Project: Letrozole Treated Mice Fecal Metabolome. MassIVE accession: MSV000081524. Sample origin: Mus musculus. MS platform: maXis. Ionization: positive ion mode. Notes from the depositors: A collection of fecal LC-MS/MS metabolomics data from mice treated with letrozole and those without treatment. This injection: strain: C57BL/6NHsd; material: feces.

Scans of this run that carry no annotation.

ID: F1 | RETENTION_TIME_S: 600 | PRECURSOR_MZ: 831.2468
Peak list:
99.0772=59,
115.0714=29,
117.0861=69,
157.1204=33,
159.1334=22,
175.1291=100,
233.1710=31,
291.2164=25,
693.5714=21,
831.2556=26

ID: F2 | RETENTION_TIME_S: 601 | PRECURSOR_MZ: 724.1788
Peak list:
115.0709=29,
117.0866=79,
157.1183=78,
175.1297=73,
186.1207=43,
233.1717=100,
291.2135=36,
505.3335=24,
621.4185=26,
679.4604=25

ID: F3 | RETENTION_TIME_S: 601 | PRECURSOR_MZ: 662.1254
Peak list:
115.0725=43,
117.0864=72,
157.1177=71,
175.1306=100,
233.1748=86,
291.2171=34,
389.2513=36,
447.2917=67,
505.3369=58,
563.3788=39

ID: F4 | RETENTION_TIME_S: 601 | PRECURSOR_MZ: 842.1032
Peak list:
117.0870=98,
175.1293=87,
233.1716=100,
244.1617=62,
291.2172=77,
447.2969=71,
505.3274=52,
682.6379=80,
683.6370=65,
842.1091=93

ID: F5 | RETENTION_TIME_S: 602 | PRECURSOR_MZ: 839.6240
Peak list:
117.0875=58,
157.1179=69,
175.1294=90,
186.1210=44,
233.1724=100,
291.2142=74,
407.2971=46,
563.3740=53,
621.4154=41,
679.4603=41

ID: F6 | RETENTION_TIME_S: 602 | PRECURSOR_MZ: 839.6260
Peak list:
117.0868=100,
157.1183=79,
175.1309=85,
215.1392=38,
233.1741=66,
273.1886=39,
291.2143=68,
320.2377=34,
407.2982=39,
447.2936=44

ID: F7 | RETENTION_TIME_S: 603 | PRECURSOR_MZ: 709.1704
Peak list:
99.0775=3,
117.0877=9,
133.0812=6,
157.1194=12,
175.1295=11,
233.1725=11,
291.2123=5,
365.1351=100,
366.1364=20,
367.1395=3

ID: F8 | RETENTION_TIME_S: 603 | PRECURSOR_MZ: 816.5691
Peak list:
99.0751=28,
115.0718=51,
117.0868=61,
133.0822=29,
157.1183=65,
175.1306=100,
233.1727=51,
349.2576=25,
355.2293=22,
816.5580=25

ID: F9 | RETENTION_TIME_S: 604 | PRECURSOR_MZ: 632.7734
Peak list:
117.0875=49,
157.1189=57,
175.1295=100,
233.1723=98,
234.1743=34,
337.1010=38,
447.2934=47,
505.3342=34,
563.3777=43,
621.4156=36

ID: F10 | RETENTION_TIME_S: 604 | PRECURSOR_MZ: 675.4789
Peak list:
117.0869=10,
133.0815=3,
175.1282=11,
177.1128=3,
233.1707=8,
291.2135=5,
337.1018=51,
365.1342=100,
366.1329=5,
621.4163=4

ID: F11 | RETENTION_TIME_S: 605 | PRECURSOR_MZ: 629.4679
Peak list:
99.0753=39,
115.0712=43,
117.0899=48,
157.1167=44,
175.1304=80,
233.1731=100,
389.2502=37,
447.2980=34,
463.2844=31,
621.4240=32

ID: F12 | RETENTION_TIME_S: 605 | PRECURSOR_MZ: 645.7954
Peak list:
117.0860=90,
157.1186=34,
175.1298=100,
233.1736=95,
337.1042=39,
389.2462=23,
447.2892=30,
507.3186=22,
565.3535=30,
622.4222=22

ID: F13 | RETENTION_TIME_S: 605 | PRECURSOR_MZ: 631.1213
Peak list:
115.0723=58,
117.0873=81,
157.1192=55,
175.1305=100,
186.1213=50,
233.1730=93,
291.2161=61,
407.2989=37,
447.2886=72,
505.3305=52

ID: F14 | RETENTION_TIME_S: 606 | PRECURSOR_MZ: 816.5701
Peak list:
87.0386=25,
99.0770=29,
115.0707=23,
117.0874=82,
157.1182=45,
159.1340=28,
175.1297=81,
233.1732=100,
291.2121=24,
349.2604=25

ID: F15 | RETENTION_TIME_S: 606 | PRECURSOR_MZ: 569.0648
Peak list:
117.0866=54,
186.1158=42,
226.9458=66,
233.1740=96,
337.1043=49,
389.2592=65,
447.2955=100,
505.3272=56,
525.3514=43,
563.3788=71

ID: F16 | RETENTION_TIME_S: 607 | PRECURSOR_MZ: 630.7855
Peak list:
115.0717=25,
117.0862=74,
157.1190=72,
175.1292=100,
215.1604=27,
233.1722=87,
389.2506=49,
405.2409=36,
447.2911=65,
505.3302=27

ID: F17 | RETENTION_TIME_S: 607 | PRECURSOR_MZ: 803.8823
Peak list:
99.0764=26,
115.0692=52,
117.0867=96,
157.1175=100,
175.1304=88,
177.1083=27,
233.1714=97,
291.2117=27,
393.2060=29,
803.8848=38

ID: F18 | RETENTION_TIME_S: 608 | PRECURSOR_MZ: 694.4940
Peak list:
99.0764=26,
115.0735=31,
117.0867=82,
157.1187=49,
175.1312=100,
215.1585=30,
233.1719=60,
291.2157=35,
337.1018=26,
381.1144=24

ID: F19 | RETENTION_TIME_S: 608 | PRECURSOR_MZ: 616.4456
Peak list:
99.0761=34,
115.0725=36,
117.0870=100,
175.1303=62,
233.1714=66,
291.2098=42,
419.2629=49,
447.2923=60,
505.3268=34,
593.3821=31

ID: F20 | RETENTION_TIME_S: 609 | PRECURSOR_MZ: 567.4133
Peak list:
117.0890=49,
226.9543=32,
233.1747=37,
291.2112=47,
371.2409=39,
389.2497=96,
438.2849=47,
447.2969=100,
505.3366=52,
563.3755=50

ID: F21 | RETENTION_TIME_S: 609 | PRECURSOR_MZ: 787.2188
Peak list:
115.0710=29,
117.0875=75,
157.1187=70,
175.1298=100,
233.1710=59,
291.2206=30,
349.2573=15,
465.3407=14,
505.3271=15,
679.4612=13

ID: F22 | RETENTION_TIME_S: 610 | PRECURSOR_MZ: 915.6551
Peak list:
117.0860=44,
157.1192=55,
175.1299=53,
233.1730=70,
291.2126=27,
425.3094=22,
621.4183=26,
912.6727=42,
913.1857=25,
915.6519=100

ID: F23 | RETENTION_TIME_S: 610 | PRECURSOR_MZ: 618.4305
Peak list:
99.0743=31,
115.0726=32,
117.0883=56,
157.1187=35,
175.1284=83,
186.1203=32,
233.1736=100,
389.2505=49,
419.2653=43,
505.3354=45

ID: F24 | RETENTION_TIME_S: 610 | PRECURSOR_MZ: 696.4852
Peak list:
99.0774=24,
115.0721=39,
117.0865=41,
157.1189=32,
175.1294=83,
233.1715=85,
291.2132=49,
505.3354=26,
693.5649=100,
694.5623=61

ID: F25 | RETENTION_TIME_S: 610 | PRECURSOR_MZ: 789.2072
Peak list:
87.0426=22,
99.0749=21,
115.0713=32,
117.0878=86,
133.0802=40,
157.1184=57,
175.1307=100,
233.1728=60,
291.2148=34,
789.2122=23

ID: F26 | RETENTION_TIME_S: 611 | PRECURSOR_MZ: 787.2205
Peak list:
87.0378=18,
99.0761=33,
115.0701=43,
117.0873=100,
133.0825=32,
157.1197=54,
175.1305=100,
233.1720=99,
445.2331=23,
753.4950=19

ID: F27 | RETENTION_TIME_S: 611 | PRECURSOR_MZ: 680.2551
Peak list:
117.0892=1,
175.1311=1,
233.1741=1,
337.1044=51,
338.1078=10,
339.1085=1,
365.1348=100,
366.1388=24,
367.1411=3,
563.3789=1

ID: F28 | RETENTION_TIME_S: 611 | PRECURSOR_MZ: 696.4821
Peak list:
115.0713=37,
117.0860=90,
157.1196=26,
175.1306=100,
186.1200=29,
233.1740=68,
291.2159=36,
447.2906=63,
693.5620=82,
694.5700=55

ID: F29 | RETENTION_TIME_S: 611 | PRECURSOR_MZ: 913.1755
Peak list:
115.0726=24,
117.0883=39,
157.1169=37,
159.1360=34,
175.1291=100,
233.1746=71,
291.2160=30,
331.2453=24,
505.3426=27,
913.1710=79

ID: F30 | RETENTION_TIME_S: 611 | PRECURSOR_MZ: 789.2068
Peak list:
115.0715=31,
117.0865=95,
133.0813=40,
157.1205=60,
175.1302=100,
215.1607=26,
233.1729=83,
291.2184=27,
621.4216=29,
787.2247=29
